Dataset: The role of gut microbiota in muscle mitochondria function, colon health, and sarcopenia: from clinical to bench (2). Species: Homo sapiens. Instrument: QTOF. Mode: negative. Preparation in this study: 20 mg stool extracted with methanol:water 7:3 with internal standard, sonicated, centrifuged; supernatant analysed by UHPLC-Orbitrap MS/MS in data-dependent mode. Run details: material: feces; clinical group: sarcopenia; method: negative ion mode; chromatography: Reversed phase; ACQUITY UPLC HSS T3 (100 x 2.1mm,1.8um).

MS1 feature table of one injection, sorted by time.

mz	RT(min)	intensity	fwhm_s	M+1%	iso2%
299.135	0.81	5.8e2	3	-	-
264.108	0.81	5.4e2	5	-	-
981.016	0.81	4.8e2	9	-	-
189.088	0.81	4.8e2	4	-	-
366.140	0.81	4.2e2	4	-	-
641.248	0.81	3.9e2	2	-	-
258.182	0.81	3.9e2	2	-	-
148.061	0.81	3.7e2	2	-	-
275.125	0.81	3.5e2	4	-	-
294.120	0.81	3.4e2	2	-	-
355.209	0.81	3.2e2	2	-	-
182.055	0.82	1.7e3	3	-	-
318.130	0.82	1.6e3	3	-	-
341.108	0.82	1.5e3	7	-	-
334.075	0.82	1.4e3	2	-	-
138.067	0.82	1.1e3	3	-	-
132.067	0.82	1.1e3	6	-	-
203.104	0.82	9.8e2	4	-	-
186.077	0.82	9.2e2	5	-	-
164.986	0.82	8.7e2	3	-	-
192.088	0.82	8.4e2	2	-	-
83.014	0.82	7.7e2	5	-	-
281.087	0.82	7.4e2	4	-	-
201.088	0.82	7.4e2	3	-	-
286.060	0.82	7.4e2	4	-	-
165.077	0.82	6.9e2	3	-	-
393.151	0.82	6.8e2	2	-	-
178.072	0.82	6.8e2	4	-	-
222.098	0.82	6.7e2	3	-	-
461.188	0.82	6.6e2	7	-	-
288.110	0.82	6.6e2	4	-	-
258.100	0.82	6.3e2	4	-	-
237.061	0.82	6.3e2	5	-	-
211.028	0.82	6.3e2	8	-	-
408.150	0.82	6.2e2	5	-	-
162.077	0.82	5.5e2	2	-	-
503.161	0.82	4.6e2	5	-	-
439.105	0.82	4.3e2	3	-	-
82.030	0.82	4.2e2	4	-	-
387.150	0.82	4.1e2	2	-	-
205.036	0.82	4.0e2	3	-	-
126.056	0.82	3.8e2	5	-	-
283.102	0.82	3.6e2	5	-	-
316.984	0.82	3.6e2	3	-	-
200.065	0.83	1.7e3	3	-	-
339.092	0.83	1.6e3	3	-	-
144.103	0.83	1.6e3	2	-	-
253.092	0.83	1.5e3	3	-	-
302.088	0.83	1.3e3	3	-	-
146.083	0.83	1.2e3	3	-	-
337.161	0.83	1.2e3	2	-	-
132.031	0.83	1.1e3	4	-	-
391.135	0.83	1.0e3	3	-	-
176.056	0.83	1.0e3	3	-	-
214.072	0.83	9.9e2	6	-	-
223.082	0.83	9.3e2	3	-	-
454.131	0.83	8.4e2	3	-	-
122.025	0.83	7.5e2	3	-	-
404.087	0.83	6.2e2	4	-	-
103.040	0.83	5.3e2	2	-	-
218.102	0.83	4.6e2	3	-	-
202.109	0.83	3.6e2	2	-	-
143.035	0.84	1.7e3	4	-	-
419.129	0.84	1.6e3	3	-	-
127.040	0.84	1.5e3	3	-	-
131.035	0.84	1.4e3	4	-	-
130.051	0.84	1.4e3	3	-	-
115.040	0.84	1.2e3	3	-	-
145.051	0.84	1.1e3	3	-	-
297.118	0.84	1.1e3	3	-	-
115.004	0.84	9.6e2	3	-	-
216.089	0.84	9.4e2	4	-	-
662.100	0.84	9.2e2	3	-	-
358.150	0.84	9.1e2	4	-	-
237.098	0.84	7.9e2	3	-	-
424.146	0.84	7.9e2	2	-	-
201.124	0.84	7.8e2	4	-	-
304.104	0.84	7.7e2	4	-	-
540.053	0.84	7.6e2	2	-	-
440.176	0.84	7.4e2	2	-	-
311.097	0.84	7.3e2	5	-	-
158.082	0.84	6.9e2	3	-	-
198.077	0.84	6.5e2	4	-	-
112.041	0.84	6.5e2	7	-	-
276.108	0.84	5.6e2	4	-	-
290.124	0.84	5.6e2	2	-	-
295.101	0.84	5.5e2	2	-	-
470.151	0.84	5.4e2	3	-	-
185.093	0.84	5.4e2	4	-	-
268.082	0.84	5.3e2	6	-	-
242.069	0.84	5.2e2	2	-	-
376.120	0.84	5.1e2	3	-	-
545.171	0.84	5.0e2	2	-	-
99.009	0.84	5.0e2	4	-	-
57.035	0.84	5.0e2	6	-	-
342.088	0.84	4.9e2	4	-	-
108.046	0.84	4.8e2	5	-	-
349.161	0.84	4.5e2	2	-	-
382.134	0.84	4.3e2	3	-	-
368.155	0.84	4.3e2	3	-	-
647.203	0.84	4.2e2	2	-	-
379.087	0.84	4.1e2	2	-	-
473.149	0.84	4.1e2	3	-	-
359.154	0.84	3.8e2	2	-	-
353.107	0.84	3.7e2	2	-	-
84.046	0.84	3.5e2	3	-	-
93.046	0.84	3.2e2	2	-	-
371.115	0.84	3.2e2	2	-	-
330.123	0.84	2.8e2	3	-	-
177.040	0.84	1.7e3	4	-	-
293.088	0.84	1.7e3	3	25	-
361.085	0.84	1.6e3	3	-	-
160.062	0.84	1.6e3	4	-	-
215.056	0.84	1.5e3	5	-	-
205.071	0.84	1.5e3	3	-	-
133.015	0.84	1.4e3	3	-	-
204.087	0.84	1.3e3	3	-	-
236.078	0.84	1.2e3	3	-	-
232.084	0.84	1.2e3	4	-	-
185.022	0.84	1.2e3	2	-	-
485.149	0.84	1.2e3	3	-	-
202.072	0.84	1.1e3	3	-	-
286.093	0.84	1.1e3	4	-	-
263.077	0.84	1.1e3	3	-	-
235.082	0.84	1.1e3	3	-	-
187.068	0.84	1.1e3	3	-	-
175.025	0.84	1.1e3	3	-	-
189.040	0.84	1.0e3	4	-	-
321.082	0.84	1.0e3	3	-	-
437.091	0.84	1.0e3	3	-	-
97.030	0.84	1.0e3	4	-	-
307.102	0.84	1.0e3	4	-	-
328.070	0.84	9.5e2	3	-	-
188.093	0.84	9.5e2	4	-	-
277.092	0.84	9.2e2	2	-	-
245.070	0.84	9.0e2	3	-	-
207.086	0.84	9.0e2	4	-	-
219.051	0.84	8.6e2	3	-	-
249.061	0.84	8.5e2	4	-	-
300.118	0.84	7.9e2	2	-	-
105.019	0.84	7.7e2	6	-	-
218.067	0.84	7.3e2	4	-	-
99.045	0.84	7.2e2	3	-	-
73.030	0.84	7.2e2	4	-	-
109.030	0.84	7.2e2	3	-	-
129.020	0.84	6.9e2	4	-	-
207.051	0.84	6.9e2	3	-	-
303.119	0.84	6.8e2	3	-	-
262.090	0.84	6.7e2	2	-	-
347.107	0.84	6.7e2	2	-	-
170.082	0.84	6.4e2	2	-	-
484.167	0.84	6.2e2	6	-	-
265.092	0.84	6.2e2	3	-	-
466.155	0.84	6.2e2	3	-	-
363.092	0.84	5.9e2	4	-	-
483.135	0.84	5.9e2	2	-	-
210.087	0.84	5.8e2	3	-	-
448.146	0.84	5.8e2	2	-	-
455.139	0.84	5.7e2	3	-	-
487.163	0.84	5.3e2	3	-	-
155.035	0.84	5.1e2	3	-	-
309.083	0.84	5.0e2	3	-	-
319.066	0.84	5.0e2	2	-	-
308.099	0.84	4.6e2	3	-	-
322.084	0.84	4.6e2	4	-	-
289.140	0.84	4.6e2	5	-	-
405.107	0.84	4.5e2	3	-	-
397.136	0.84	4.4e2	2	-	-
356.136	0.84	4.4e2	3	-	-
139.041	0.84	4.4e2	3	-	-
117.056	0.84	3.8e2	2	-	-
248.077	0.84	3.8e2	2	-	-
399.114	0.84	3.7e2	2	-	-
235.045	0.84	3.6e2	2	-	-
360.132	0.84	3.5e2	2	-	-
129.056	0.84	3.1e2	2	-	-
267.107	0.84	3.0e2	2	-	-
133.051	0.85	1.7e3	3	-	-
197.013	0.85	1.7e3	3	-	-
140.083	0.85	1.6e3	2	-	-
361.123	0.85	1.5e3	2	-	-
231.051	0.85	1.4e3	3	-	-
272.080	0.85	1.4e3	3	-	-
159.030	0.85	1.3e3	3	-	-
149.025	0.85	1.3e3	3	-	-
277.039	0.85	1.2e3	6	-	-
148.044	0.85	1.2e3	2	-	-
230.067	0.85	1.2e3	4	-	-
217.035	0.85	1.1e3	2	-	-
256.977	0.85	1.1e3	4	-	-
213.008	0.85	1.1e3	3	-	-
179.035	0.85	1.0e3	2	-	-
199.062	0.85	1.0e3	4	-	-
275.077	0.85	1.0e3	3	-	-
133.030	0.85	9.7e2	2	-	-
255.018	0.85	9.5e2	3	-	-
215.002	0.85	9.5e2	2	-	-
181.017	0.85	9.4e2	4	-	-
147.030	0.85	9.4e2	3	-	-
241.002	0.85	9.1e2	2	-	-
177.020	0.85	9.1e2	3	-	-
173.047	0.85	9.0e2	3	-	-
263.020	0.85	9.0e2	3	-	-
158.046	0.85	9.0e2	3	-	-
467.140	0.85	8.9e2	3	-	-
222.991	0.85	8.4e2	4	-	-
135.045	0.85	8.4e2	2	-	-
190.072	0.85	8.3e2	3	-	-
245.114	0.85	8.0e2	3	-	-
185.046	0.85	7.8e2	5	-	-
289.095	0.85	7.7e2	4	-	-
125.025	0.85	7.5e2	5	-	-
292.103	0.85	7.4e2	3	-	-
357.059	0.85	7.3e2	4	-	-
117.020	0.85	7.2e2	3	-	-
216.052	0.85	7.1e2	5	-	-
303.073	0.85	7.0e2	3	-	-
94.030	0.85	6.5e2	5	-	-
406.134	0.85	6.4e2	3	-	-
291.071	0.85	6.4e2	2	-	-
421.095	0.85	6.2e2	3	-	-
350.108	0.85	5.9e2	3	-	-
107.051	0.85	5.7e2	2	-	-
328.017	0.85	5.6e2	7	-	-
279.072	0.85	5.5e2	2	-	-
247.084	0.85	5.4e2	3	-	-
260.079	0.85	5.4e2	6	-	-
87.046	0.85	5.3e2	3	-	-
449.129	0.85	5.3e2	2	-	-
495.182	0.85	5.1e2	2	-	-
365.108	0.85	5.0e2	3	-	-
213.041	0.85	5.0e2	3	-	-
426.107	0.85	4.7e2	2	-	-
155.002	0.85	4.6e2	2	-	-
521.126	0.85	4.5e2	2	-	-
335.097	0.85	4.5e2	2	-	-
182.997	0.85	4.4e2	3	-	-
484.126	0.85	4.3e2	2	-	-
167.036	0.85	4.1e2	5	-	-
301.068	0.85	4.1e2	4	-	-
465.123	0.85	3.9e2	3	-	-
209.012	0.85	3.8e2	2	-	-
314.129	0.85	3.4e2	2	-	-
407.083	0.85	3.3e2	2	-	-
370.099	0.86	1.7e3	3	-	-
277.002	0.86	1.3e3	2	-	-
368.082	0.86	1.2e3	2	-	-
243.062	0.86	1.2e3	4	-	-
343.079	0.86	1.2e3	3	-	-
245.013	0.86	1.1e3	2	-	-
257.067	0.86	1.0e3	3	-	-
385.110	0.86	1.0e3	2	-	-
135.031	0.86	9.9e2	7	-	-
197.067	0.86	9.9e2	3	-	-
356.084	0.86	8.8e2	4	-	-
341.065	0.86	7.9e2	2	-	-
152.987	0.86	7.2e2	2	-	-
270.073	0.86	6.6e2	2	-	-
329.064	0.86	6.3e2	3	-	-
230.999	0.86	4.9e2	2	-	-
150.971	0.86	4.3e2	4	-	-
274.986	0.86	4.0e2	2	-	-
225.007	0.86	4.0e2	3	-	-
240.062	0.86	3.7e2	4	-	-
388.109	0.87	1.7e3	6	-	-
321.049	0.87	1.2e3	2	-	-
283.078	0.87	4.4e2	4	-	-
256.059	0.88	7.8e2	5	-	-
180.067	0.88	7.6e2	8	-	-
247.027	0.88	5.4e2	7	-	-
301.026	0.88	4.8e2	2	-	-
359.014	0.89	1.7e3	2	-	-
203.999	0.89	1.4e3	4	-	-
173.013	0.89	1.1e3	3	-	-
157.035	0.89	9.6e2	2	-	-
219.978	0.89	1.4e3	5	-	-
374.991	0.89	7.3e2	2	-	-
108.021	0.89	3.3e2	2	-	-
192.959	0.90	6.0e2	6	-	-
176.981	0.90	5.5e2	5	-	-
311.087	0.90	3.8e2	4	-	-
119.947	0.90	2.7e2	3	-	-
206.975	0.91	5.6e2	4	-	-
206.997	0.92	1.1e3	4	-	-
165.913	0.92	5.0e2	6	-	-
146.966	0.93	1.4e3	5	-	-
225.932	0.93	5.9e2	4	-	-
393.893	0.93	3.1e2	6	-	-
246.098	0.94	3.4e2	6	-	-
78.035	0.94	5.0e2	5	-	-
186.041	0.94	5.0e2	10	-	-
82.955	0.94	4.0e2	4	-	-
222.953	0.94	3.4e2	4	-	-
982.987	0.95	8.5e2	8	-	-
308.045	0.95	4.8e2	7	-	-
141.868	0.96	9.9e2	3	-	-
143.865	0.96	6.7e2	3	-	-
160.842	0.96	5.6e2	2	-	-
117.020	0.96	3.3e2	6	-	-
419.129	0.97	4.1e2	5	-	-
174.078	0.97	3.8e2	8	-	-
413.108	0.97	3.7e2	3	-	-
189.041	0.97	2.9e2	5	-	-
226.978	0.98	4.5e2	7	-	-
245.114	0.98	3.7e2	6	-	-
144.066	0.98	3.3e2	5	-	-
291.988	0.99	9.5e2	13	-	-
1036.992	0.99	2.8e2	7	-	-
244.166	0.99	1.3e3	4	-	-
97.030	0.99	7.7e2	4	-	-
234.098	0.99	5.8e2	5	-	-
99.045	0.99	5.8e2	5	-	-
981.016	0.99	5.6e2	13	-	-
205.071	0.99	4.4e2	5	-	-
207.967	0.99	4.0e2	9	-	-
275.076	0.99	3.0e2	5	-	-
203.023	0.99	2.7e2	2	-	-
59.015	1.00	1.3e3	5	-	-
355.209	1.00	7.9e2	3	-	-
181.071	1.00	5.9e2	11	-	-
199.061	1.00	5.9e2	12	-	-
207.087	1.00	4.6e2	3	-	-
127.040	1.00	4.5e2	4	-	-
145.967	1.00	4.1e2	6	-	-
124.041	1.00	3.9e2	6	-	-
204.087	1.00	2.8e2	2	-	-
301.047	1.01	1.5e3	3	-	-
376.161	1.01	8.0e2	2	-	-
241.026	1.01	7.9e2	3	-	-
232.975	1.01	6.7e2	6	-	-
439.156	1.01	6.7e2	5	-	-
421.145	1.01	6.6e2	4	-	-
250.108	1.01	6.3e2	2	-	-
286.129	1.01	5.8e2	3	-	-
175.062	1.01	5.0e2	2	-	-
151.061	1.01	4.8e2	4	-	-
268.118	1.01	4.6e2	2	-	-
147.067	1.01	4.6e2	2	-	-
163.061	1.01	3.9e2	4	-	-
203.056	1.01	3.5e2	4	-	-
228.089	1.01	3.4e2	5	-	-
113.989	1.01	3.3e2	9	-	-
214.072	1.01	2.8e2	5	-	-
400.160	1.02	1.5e3	3	-	-
322.129	1.02	1.4e3	3	-	-
274.140	1.02	9.7e2	5	-	-
184.063	1.02	9.4e2	13	-	-
358.150	1.02	6.3e2	4	-	-
258.134	1.02	5.1e2	2	-	-
297.118	1.02	4.2e2	4	-	-
342.152	1.02	4.0e2	2	-	-
198.078	1.02	3.5e2	2	-	-
181.012	1.02	3.0e2	4	-	-
514.892	1.02	3.0e2	7	-	-
454.131	1.03	1.6e3	3	21	-
376.116	1.03	8.7e2	3	-	-
258.182	1.03	7.5e2	4	-	-
129.936	1.03	3.8e2	6	-	-
130.943	1.04	8.3e2	13	-	-
147.946	1.04	4.8e2	6	-	-
337.136	1.05	9.3e2	3	-	-
281.248	1.05	2.6e2	4	-	-
194.928	1.06	4.7e2	12	-	-
132.030	1.06	2.7e2	3	-	-
203.104	1.07	1.2e3	3	-	-
286.093	1.08	1.2e3	5	-	-
525.208	1.08	8.8e2	2	-	-
552.226	1.08	5.4e2	2	-	-
93.046	1.09	8.1e2	3	-	-
141.868	1.09	1.2e3	2	-	-
244.130	1.09	8.7e2	5	-	-
230.114	1.09	5.5e2	3	-	-
187.108	1.10	1.4e3	8	-	-
343.078	1.11	8.4e2	4	-	-
133.015	1.11	6.6e2	9	-	-
173.093	1.11	5.9e2	4	-	-
214.072	1.11	5.7e2	3	-	-
114.056	1.11	3.8e2	7	-	-
217.119	1.12	1.7e3	3	-	-
148.044	1.12	1.7e3	3	-	-
78.035	1.12	1.5e3	2	-	-
133.051	1.12	1.5e3	2	-	-
234.098	1.12	1.3e3	3	-	-
359.074	1.12	1.3e3	3	-	-
187.071	1.12	1.2e3	2	-	-
197.068	1.12	1.1e3	3	-	-
167.022	1.12	1.1e3	2	-	-
228.098	1.12	1.1e3	2	-	-
385.109	1.12	1.0e3	3	-	-
297.093	1.12	9.1e2	2	-	-
183.016	1.12	9.1e2	2	-	-
356.083	1.12	8.6e2	3	-	-
341.065	1.12	8.2e2	4	-	-
361.124	1.12	8.0e2	2	-	-
82.954	1.12	7.7e2	3	-	-
511.140	1.12	7.1e2	2	-	-
302.088	1.12	6.8e2	3	-	-
352.088	1.12	6.5e2	3	-	-
372.113	1.12	6.5e2	3	-	-
423.124	1.12	6.4e2	2	-	-
